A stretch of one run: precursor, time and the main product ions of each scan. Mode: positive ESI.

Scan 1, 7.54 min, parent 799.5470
138.029; 302
253.074; 272
351.141; 269
375.175; 269
386.167; 243
402.209; 287
406.203; 309
414.204; 243
415.170; 243
429.186; 272
433.176; 397
471.202; 243
485.202; 235
486.219; 272
525.259; 298
527.292; 368
539.283; 294
547.286; 280
653.376; 272
693.379; 269
765.454; 357
797.447; 1000

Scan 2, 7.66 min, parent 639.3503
165.127; 261
201.142; 269
205.084; 237
331.173; 249
347.257; 190
392.699; 225
396.213; 229
421.192; 205
441.139; 202
452.222; 300
473.324; 217
548.285; 364
549.284; 213
551.262; 277
561.296; 202
564.305; 210
579.261; 1000
580.260; 352
610.272; 202
611.260; 233
637.301; 328
637.383; 213

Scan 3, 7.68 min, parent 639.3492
98.973; 188
151.113; 180
155.088; 184
245.146; 180
323.078; 176
347.157; 188
365.333; 180
371.272; 180
387.209; 176
479.189; 172
487.805; 256
510.236; 260
534.208; 180
535.275; 240
537.264; 332
551.229; 276
552.329; 172
579.259; 1000
580.261; 228
636.345; 184
636.904; 188
637.284; 176

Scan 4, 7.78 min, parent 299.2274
108.083; 616
109.099; 581
121.102; 558
122.107; 558
134.981; 570
145.102; 581
164.144; 546
167.138; 593
181.166; 558
182.088; 546
186.156; 616
204.851; 709
220.209; 744
222.112; 558
227.138; 593
233.126; 744
237.221; 1000
238.220; 628
239.747; 698
246.139; 826
255.235; 640
290.152; 837

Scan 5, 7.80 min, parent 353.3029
47.020; 421
63.019; 456
112.078; 448
135.117; 526
142.170; 509
156.178; 456
163.108; 439
181.054; 465
204.026; 474
210.182; 553
220.205; 544
224.196; 939
228.288; 430
290.173; 491
311.145; 509
312.256; 421
312.734; 456
316.292; 500
329.217; 456
332.304; 465
335.298; 1000
336.327; 720

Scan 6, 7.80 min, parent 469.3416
81.080; 308
125.059; 368
158.064; 301
167.095; 504
185.134; 346
199.112; 398
218.992; 331
225.106; 331
281.195; 316
289.286; 353
310.174; 323
314.182; 361
343.217; 511
344.238; 398
362.194; 331
371.256; 692
392.877; 331
397.728; 368
431.238; 391
466.539; 1000
467.287; 421
467.535; 436

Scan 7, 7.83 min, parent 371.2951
107.086; 463
109.103; 527
158.961; 463
173.093; 484
193.158; 547
201.165; 484
232.099; 579
250.119; 558
259.125; 484
261.176; 484
277.181; 558
293.173; 527
302.704; 611
305.190; 495
315.092; 474
350.755; 505
353.751; 547
356.162; 516
361.201; 569
365.709; 684
369.105; 484
369.252; 1000

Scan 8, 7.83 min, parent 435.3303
121.062; 316
147.115; 316
181.115; 361
189.086; 368
205.119; 278
229.149; 338
247.072; 316
264.134; 301
269.074; 323
279.086; 406
304.077; 338
305.258; 293
334.197; 316
371.249; 308
387.142; 413
393.287; 308
396.885; 346
413.224; 308
415.327; 353
423.687; 346
433.230; 301
433.292; 1000

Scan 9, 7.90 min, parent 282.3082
99.042; 301
111.115; 572
114.088; 506
116.054; 301
121.098; 476
125.093; 301
125.134; 313
142.119; 1000
156.135; 404
163.141; 482
165.162; 307
167.138; 349
196.110; 313
220.746; 325
232.129; 307
247.242; 597
261.147; 422
265.249; 777
266.257; 422
270.155; 367
275.173; 319
280.261; 313

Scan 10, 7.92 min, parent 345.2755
95.045; 610
131.088; 537
135.080; 890
139.110; 622
149.153; 549
151.116; 646
161.134; 598
175.147; 585
177.131; 622
187.110; 585
249.141; 659
251.203; 634
262.062; 659
279.256; 561
289.929; 537
297.172; 573
299.193; 1000
301.215; 598
306.229; 537
329.246; 902
330.277; 549
332.678; 598

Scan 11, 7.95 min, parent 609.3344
277.145; 420
427.070; 376
476.219; 414
477.253; 471
485.232; 452
487.221; 427
503.239; 452
515.251; 599
516.244; 465
517.220; 414
520.226; 516
531.246; 764
532.232; 560
535.234; 401
549.242; 822
550.258; 822
559.232; 1000
560.232; 395
564.256; 503
591.258; 682
592.268; 440
606.914; 376

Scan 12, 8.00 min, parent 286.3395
105.076; 766
114.847; 672
118.079; 766
134.104; 640
135.115; 922
140.887; 781
142.073; 813
154.046; 688
156.928; 734
171.033; 750
171.114; 656
192.109; 797
197.132; 859
203.066; 672
231.091; 750
243.225; 859
244.237; 750
246.160; 829
256.754; 1000
266.183; 656
268.301; 844
277.212; 625

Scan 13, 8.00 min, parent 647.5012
95.095; 73
193.007; 83
231.100; 75
283.118; 75
293.888; 70
313.108; 75
343.145; 68
343.194; 1000
343.271; 73
343.315; 73
344.197; 224
344.276; 94
355.209; 67
361.203; 260
375.252; 68
377.213; 68
478.292; 71
517.176; 68
593.244; 71
644.345; 73
644.891; 71
645.381; 111

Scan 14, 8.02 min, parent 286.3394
105.071; 461
130.076; 472
131.090; 494
134.981; 640
168.061; 449
172.115; 472
176.147; 539
181.022; 483
189.089; 562
195.175; 505
220.927; 427
225.130; 562
234.136; 1000
234.245; 438
240.182; 539
243.207; 584
248.827; 472
250.119; 472
256.135; 505
260.097; 416
277.115; 449
283.091; 618

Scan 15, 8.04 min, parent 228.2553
70.074; 1000
84.033; 666
98.095; 857
98.935; 873
105.002; 746
109.102; 683
111.031; 889
112.954; 651
114.052; 762
128.984; 793
145.935; 778
149.019; 857
151.111; 714
152.949; 730
152.978; 651
158.961; 793
170.958; 746
186.951; 952
186.998; 666
201.012; 619
210.224; 698
212.220; 809

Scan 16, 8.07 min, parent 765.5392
153.050; 664
184.090; 391
207.099; 391
302.160; 391
305.140; 404
341.171; 391
351.150; 404
355.160; 514
356.907; 391
375.172; 493
416.211; 397
455.196; 500
475.106; 479
509.258; 397
551.262; 486
563.256; 397
567.315; 671
581.317; 452
582.313; 432
678.381; 445
719.401; 534
763.437; 1000

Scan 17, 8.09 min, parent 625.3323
107.082; 491
323.135; 328
349.207; 384
429.323; 311
451.217; 373
452.212; 328
461.253; 322
466.225; 446
467.232; 316
486.865; 480
492.217; 390
493.258; 531
494.266; 362
503.255; 384
504.250; 339
520.171; 305
521.260; 373
524.247; 497
538.263; 712
539.258; 407
565.246; 622
566.247; 1000

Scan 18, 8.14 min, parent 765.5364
252.090; 551
307.149; 832
308.126; 551
357.158; 533
359.222; 645
373.192; 607
376.185; 626
376.313; 944
413.226; 720
415.212; 888
431.203; 607
441.220; 607
509.276; 636
527.264; 1000
527.307; 664
565.314; 636
567.288; 981
584.323; 691
637.336; 654
679.370; 598
731.485; 551
763.419; 561

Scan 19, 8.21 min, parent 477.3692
167.177; 693
187.026; 613
225.109; 760
251.157; 880
265.096; 560
293.256; 586
311.061; 586
315.676; 773
333.274; 613
357.230; 613
358.657; 733
368.344; 586
372.124; 600
376.319; 1000
400.168; 586
419.230; 693
437.318; 626
439.317; 906
452.904; 640
473.688; 586
474.292; 600
475.286; 733

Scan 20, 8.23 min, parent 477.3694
123.118; 461
135.078; 635
137.140; 435
202.881; 374
217.120; 739
220.102; 435
223.163; 470
239.150; 530
249.150; 409
273.848; 426
339.138; 426
344.266; 409
363.194; 391
365.215; 400
372.880; 391
409.998; 452
412.007; 461
417.150; 444
419.235; 582
435.285; 1000
462.822; 417
475.332; 609

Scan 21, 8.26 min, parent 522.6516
194.072; 620
202.134; 470
239.145; 530
247.160; 500
267.050; 500
279.186; 560
307.920; 620
325.210; 460
345.068; 560
379.152; 520
395.216; 450
401.272; 550
409.253; 450
413.342; 480
435.020; 590
458.312; 610
461.133; 480
485.399; 630
488.341; 460
505.324; 1000
519.287; 460
520.312; 660

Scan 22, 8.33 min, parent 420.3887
180.099; 146
192.098; 221
192.130; 320
207.160; 202
211.119; 149
220.164; 235
234.186; 146
242.126; 155
248.196; 218
249.203; 851
250.212; 180
264.192; 188
269.861; 155
278.210; 506
279.209; 229
289.200; 158
290.208; 1000
291.211; 580
332.173; 160
352.039; 160
360.211; 144
402.334; 553

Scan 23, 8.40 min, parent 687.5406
77.895; 73
90.110; 68
110.020; 68
197.073; 70
240.268; 66
271.010; 69
282.280; 77
290.187; 68
299.161; 73
311.802; 75
319.147; 90
322.084; 80
337.242; 66
350.219; 69
355.226; 1000
356.223; 172
357.223; 68
458.274; 70
471.270; 73
640.329; 66
671.449; 65
685.434; 69

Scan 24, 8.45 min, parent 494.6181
166.088; 824
178.925; 784
199.078; 765
209.085; 921
220.924; 765
242.929; 902
276.148; 765
279.126; 824
285.315; 1000
288.914; 765
313.206; 824
317.149; 980
345.202; 902
356.914; 843
357.911; 745
362.193; 745
365.858; 804
375.656; 784
411.196; 824
448.177; 980
470.061; 765
479.685; 804

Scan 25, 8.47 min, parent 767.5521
263.126; 410
265.102; 331
357.197; 717
373.163; 410
416.179; 470
453.226; 385
467.234; 385
483.235; 428
487.167; 380
503.230; 458
511.290; 422
527.294; 385
528.295; 645
567.320; 397
581.325; 488
639.343; 723
661.364; 428
679.368; 482
739.936; 361
765.261; 361
765.445; 1000
765.488; 831

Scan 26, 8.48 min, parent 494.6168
169.118; 379
179.061; 398
202.083; 437
204.185; 359
211.064; 427
231.090; 388
242.290; 408
283.164; 388
288.925; 1000
305.202; 524
313.258; 398
319.219; 379
357.252; 398
358.879; 427
361.864; 670
376.162; 583
385.241; 631
419.258; 485
426.872; 417
451.298; 476
476.356; 417
477.547; 427

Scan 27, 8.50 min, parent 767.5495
139.034; 366
153.048; 446
226.952; 330
279.114; 304
288.917; 286
307.109; 415
321.246; 263
341.131; 268
349.170; 259
415.174; 281
431.200; 330
526.312; 379
527.270; 295
544.309; 277
567.326; 554
578.316; 326
583.327; 272
661.390; 263
679.381; 326
750.470; 348
764.447; 286
765.453; 1000

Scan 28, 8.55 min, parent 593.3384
206.021; 199
229.888; 233
241.105; 199
268.304; 184
297.247; 199
298.054; 184
317.855; 207
323.185; 237
324.173; 195
325.212; 188
359.174; 229
446.208; 203
460.239; 338
475.240; 184
505.222; 218
533.255; 1000
534.260; 263
535.261; 241
565.253; 188
575.380; 226
591.258; 474
591.346; 293

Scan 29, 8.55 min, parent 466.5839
97.107; 820
184.887; 920
207.122; 860
224.196; 860
242.033; 939
242.282; 800
243.295; 1000
250.141; 840
306.863; 780
324.113; 780
334.215; 820
355.225; 900
355.265; 900
364.208; 880
367.314; 900
391.276; 900
403.656; 840
444.301; 840
447.183; 780
447.786; 820
450.831; 840
455.118; 840

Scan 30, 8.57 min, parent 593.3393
116.074; 216
167.107; 216
189.072; 216
215.053; 326
262.177; 220
315.068; 196
325.210; 251
337.158; 231
337.201; 239
365.165; 216
423.277; 224
447.246; 251
460.228; 302
461.231; 451
474.234; 227
523.271; 196
533.253; 1000
534.255; 443
549.352; 200
560.279; 212
571.248; 220
591.299; 243

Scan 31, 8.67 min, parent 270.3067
112.082; 700
117.934; 750
131.092; 850
137.098; 733
147.118; 733
154.061; 733
155.003; 600
189.160; 883
193.153; 767
195.091; 883
203.063; 867
209.846; 934
215.812; 1000
251.193; 600
252.251; 633
253.859; 883
258.817; 783

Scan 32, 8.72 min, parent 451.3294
119.082; 259
132.047; 193
133.089; 254
151.145; 224
171.117; 219
188.105; 215
203.029; 228
209.224; 193
300.095; 193
301.207; 246
303.179; 215
313.284; 246
331.213; 211
337.239; 197
343.222; 1000
343.732; 215
345.233; 360
358.269; 241
407.349; 211
411.207; 193
413.180; 189
415.315; 202

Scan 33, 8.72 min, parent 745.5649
153.051; 323
198.044; 347
279.088; 323
319.144; 339
357.200; 343
363.178; 302
391.166; 416
415.165; 310
459.225; 343
527.258; 318
555.289; 465
559.318; 384
565.361; 323
573.357; 310
585.363; 347
615.341; 347
617.359; 351
639.393; 327
643.380; 384
725.405; 310
742.517; 331
743.467; 1000

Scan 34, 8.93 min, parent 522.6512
178.971; 449
183.119; 500
217.055; 469
224.972; 449
243.075; 510
247.048; 510
270.311; 653
302.044; 459
321.171; 459
325.207; 489
346.198; 724
348.687; 541
351.196; 520
357.264; 469
443.363; 510
444.361; 459
461.382; 500
486.870; 500
490.302; 479
519.341; 888
520.335; 755
520.570; 1000

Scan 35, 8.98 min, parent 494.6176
97.107; 425
123.116; 469
135.050; 478
213.134; 425
226.947; 1000
231.175; 469
261.151; 389
270.309; 434
279.270; 389
282.980; 425
288.923; 850
292.911; 425
318.920; 398
346.345; 451
351.181; 398
381.297; 478
382.299; 407
419.287; 398
433.001; 416
468.122; 398
471.309; 398
476.326; 504

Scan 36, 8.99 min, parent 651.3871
169.048; 100
189.089; 107
191.095; 125
244.103; 100
253.077; 123
473.191; 102
473.235; 117
488.522; 100
517.955; 96
545.292; 128
560.271; 100
561.282; 701
562.287; 228
563.302; 117
574.288; 174
589.280; 1000
590.288; 425
591.297; 287
592.307; 103
601.278; 322
602.273; 111
603.440; 130

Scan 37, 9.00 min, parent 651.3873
226.948; 49
294.943; 63
474.235; 50
490.235; 59
514.234; 55
515.236; 70
517.247; 55
546.262; 54
561.284; 914
562.287; 403
563.287; 83
564.276; 67
574.296; 48
589.280; 1000
590.283; 439
591.294; 380
592.303; 136
601.283; 259
602.291; 126
603.283; 58
605.290; 50
633.304; 100

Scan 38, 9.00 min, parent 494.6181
124.079; 714
188.835; 768
215.255; 768
226.946; 821
270.234; 804
270.313; 768
271.328; 679
290.706; 946
293.063; 714
362.925; 1000
382.315; 946
383.307; 911
385.175; 804
386.289; 839
409.193; 768
424.373; 804
451.335; 750
469.186; 786
471.353; 821
476.848; 750
490.387; 750
492.329; 911

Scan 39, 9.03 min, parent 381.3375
109.097; 1000
110.106; 642
132.993; 667
157.100; 642
175.028; 716
201.038; 667
222.106; 592
242.275; 580
255.165; 654
257.120; 630
264.163; 543
284.284; 654
295.190; 1000
301.207; 679
301.255; 630
313.208; 827
349.251; 592
353.733; 667
363.301; 580
365.337; 864
369.663; 580
378.792; 729

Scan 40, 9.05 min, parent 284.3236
119.047; 633
131.987; 570
143.102; 494
144.139; 544
148.963; 468
162.133; 544
163.151; 481
185.152; 468
196.176; 532
208.053; 443
235.137; 797
237.177; 494
238.147; 544
243.882; 468
247.240; 1000
248.242; 582
263.904; 823

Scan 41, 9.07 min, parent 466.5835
145.097; 754
164.831; 859
170.066; 789
175.070; 684
177.096; 754
186.090; 701
240.268; 684
262.916; 666
295.205; 701
328.228; 701
333.292; 684
339.218; 894
363.304; 684
406.170; 684
423.312; 666
425.028; 789
441.452; 649
445.367; 1000
449.356; 842
461.466; 719
464.258; 666
464.532; 649

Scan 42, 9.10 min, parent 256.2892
92.053; 812
95.083; 681
97.095; 594
103.074; 754
140.102; 522
145.121; 536
149.026; 754
173.153; 710
177.125; 623
179.101; 594
186.132; 609
187.056; 754
190.919; 508
195.990; 580
197.081; 565
205.995; 783
213.928; 580
215.933; 754
218.079; 1000
223.134; 522
225.145; 696

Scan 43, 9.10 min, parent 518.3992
148.033; 580
158.964; 551
168.069; 522
213.126; 565
221.062; 1000
223.086; 710
253.054; 551
267.177; 855
277.086; 522
313.167; 754
334.281; 537
336.183; 522
368.184; 565
376.259; 565
412.857; 667
413.136; 551
439.987; 565
447.213; 551
456.312; 565
500.340; 594
505.318; 696
516.354; 855

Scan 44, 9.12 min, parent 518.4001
184.885; 549
208.068; 536
221.062; 549
234.013; 683
268.096; 463
270.310; 451
276.083; 1000
299.279; 646
345.313; 500
346.197; 549
404.216; 707
443.258; 488
450.853; 585
451.132; 463
452.160; 451
453.155; 463
463.076; 585
467.171; 451
477.391; 463
515.327; 634
515.363; 488
515.553; 536

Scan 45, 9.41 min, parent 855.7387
73.900; 46
130.999; 48
193.018; 59
267.054; 48
276.143; 46
279.197; 45
290.178; 59
338.927; 53
436.829; 46
438.349; 46
439.318; 1000
440.320; 199
441.325; 77
449.013; 49
457.328; 96
458.331; 68
466.531; 87
494.570; 76
499.320; 53
630.293; 47
645.787; 46
749.675; 52

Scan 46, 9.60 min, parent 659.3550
95.050; 264
130.039; 287
163.902; 259
258.069; 299
270.148; 276
320.865; 322
467.247; 333
494.571; 305
506.248; 264
511.233; 287
521.200; 282
537.224; 724
539.517; 276
553.215; 287
561.279; 385
572.238; 391
573.858; 264
599.260; 1000
600.266; 546
611.245; 299
627.249; 678
642.268; 339

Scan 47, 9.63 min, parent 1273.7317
145.018; 17
249.723; 15
334.285; 16
437.270; 17
459.191; 14
559.267; 45
560.268; 17
579.504; 16
581.067; 19
619.289; 146
620.295; 75
621.285; 29
635.585; 15
636.324; 16
637.302; 1000
638.306; 517
639.305; 159
640.306; 28
659.288; 15
745.185; 15
797.732; 15
1182.598; 15

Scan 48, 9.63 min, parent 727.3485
252.964; 84
537.239; 81
547.210; 78
563.707; 75
579.423; 74
584.858; 80
599.270; 225
602.277; 105
605.253; 101
608.249; 86
610.750; 72
621.244; 327
622.252; 141
623.247; 110
627.260; 89
629.274; 89
659.286; 1000
660.289; 341
661.290; 107
681.257; 179
725.455; 83
725.717; 93

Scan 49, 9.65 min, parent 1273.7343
170.924; 23
246.126; 28
427.248; 22
559.267; 32
560.279; 23
564.031; 24
585.336; 22
587.265; 38
617.354; 25
619.293; 160
620.292; 115
621.286; 34
637.302; 1000
638.304; 377
638.391; 38
639.312; 103
643.230; 26
659.276; 37
819.481; 23
996.800; 22
1011.425; 22
1271.795; 32

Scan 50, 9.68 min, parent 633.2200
226.951; 96
421.233; 61
422.244; 117
430.915; 98
459.218; 107
472.224; 87
473.232; 287
476.220; 82
485.233; 136
499.209; 62
503.243; 123
513.229; 60
531.233; 125
549.289; 147
559.271; 1000
560.276; 94
577.285; 83
578.288; 118
587.267; 384
588.260; 62
619.290; 534
620.293; 59

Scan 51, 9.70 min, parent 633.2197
362.924; 72
422.242; 128
433.238; 57
459.214; 69
473.236; 243
475.251; 57
476.219; 82
486.202; 119
503.246; 96
504.244; 77
518.250; 57
521.220; 60
522.289; 67
549.287; 132
559.268; 1000
560.274; 365
587.265; 332
588.266; 73
605.271; 82
619.288; 403
620.282; 100
631.441; 108

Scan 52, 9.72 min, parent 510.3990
128.068; 100
129.083; 86
158.964; 100
184.890; 79
204.113; 100
229.080; 96
256.266; 83
270.309; 94
271.308; 79
306.898; 109
318.780; 106
320.194; 121
385.112; 98
415.765; 86
438.385; 167
442.866; 81
478.270; 119
491.086; 111
499.867; 125
507.383; 79
508.370; 96
508.579; 1000

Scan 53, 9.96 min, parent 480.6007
116.909; 609
152.069; 547
228.264; 688
254.288; 672
256.291; 578
268.082; 688
268.294; 609
270.311; 609
336.208; 562
371.158; 578
419.397; 594
439.014; 578
440.316; 703
441.320; 1000
445.766; 609
447.406; 547
451.355; 625
457.167; 734
466.443; 562
474.351; 859
477.322; 688
478.536; 734

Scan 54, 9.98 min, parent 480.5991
152.199; 913
274.939; 956
284.814; 1000
290.919; 913
318.174; 805
319.222; 848
325.985; 870
326.808; 783
330.232; 826
344.916; 978
364.127; 761
376.258; 761
379.939; 805
411.208; 891
441.326; 522
469.569; 913
478.338; 761
478.552; 913

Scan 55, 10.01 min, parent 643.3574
123.119; 702
158.961; 702
226.943; 684
235.110; 702
282.171; 772
359.445; 983
367.195; 737
388.212; 789
389.122; 719
424.897; 667
442.867; 842
447.903; 719
451.195; 667
507.768; 737
512.213; 1000
540.239; 772
541.224; 719
559.263; 789
561.289; 807
582.251; 684
611.244; 755
620.333; 702

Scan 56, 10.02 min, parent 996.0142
109.064; 34
220.986; 31
226.948; 41
246.941; 37
264.749; 35
294.133; 33
315.104; 35
320.861; 35
518.387; 32
522.597; 1000
522.661; 51
523.163; 38
523.599; 360
523.652; 32
524.602; 91
541.368; 33
643.291; 135
644.287; 52
646.296; 31
802.093; 33
863.187; 31
896.374; 35

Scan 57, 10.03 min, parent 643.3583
120.997; 577
203.109; 538
276.225; 577
288.921; 538
304.890; 577
311.293; 564
390.238; 577
439.536; 718
497.200; 590
514.193; 602
528.855; 564
539.240; 1000
540.239; 679
565.446; 590
586.298; 590
589.855; 718
606.605; 564
627.941; 628
635.640; 769
636.930; 590
640.899; 577
641.408; 923

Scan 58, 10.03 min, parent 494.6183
150.820; 479
185.096; 457
199.897; 447
226.951; 1000
237.120; 500
242.278; 532
270.310; 702
300.116; 468
305.133; 702
306.135; 426
324.887; 447
332.345; 500
342.283; 574
356.651; 511
362.927; 819
366.037; 489
384.160; 596
430.664; 606
430.912; 511
451.001; 649
451.868; 532
460.271; 479

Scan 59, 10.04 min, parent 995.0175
158.960; 80
164.915; 65
226.948; 83
229.083; 73
234.163; 64
242.938; 73
299.172; 65
302.102; 65
313.329; 75
335.104; 63
375.179; 64
379.102; 65
428.977; 63
463.277; 64
522.595; 1000
523.597; 610
524.598; 151
524.814; 77
539.203; 84
587.392; 65
643.285; 95
928.192; 70

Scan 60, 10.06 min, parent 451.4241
171.005; 697
184.882; 591
205.122; 712
228.243; 666
230.235; 636
242.052; 591
242.287; 818
270.123; 772
278.001; 712
338.351; 682
339.380; 591
359.253; 576
413.263; 1000
425.813; 530
448.448; 591

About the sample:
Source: Cyanobacteria
MS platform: maXis
Preparation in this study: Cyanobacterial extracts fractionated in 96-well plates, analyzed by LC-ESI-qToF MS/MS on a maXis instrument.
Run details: method: LC-ESI-qToF MS/MS, maXis
Title: Cyanobacteria
Repository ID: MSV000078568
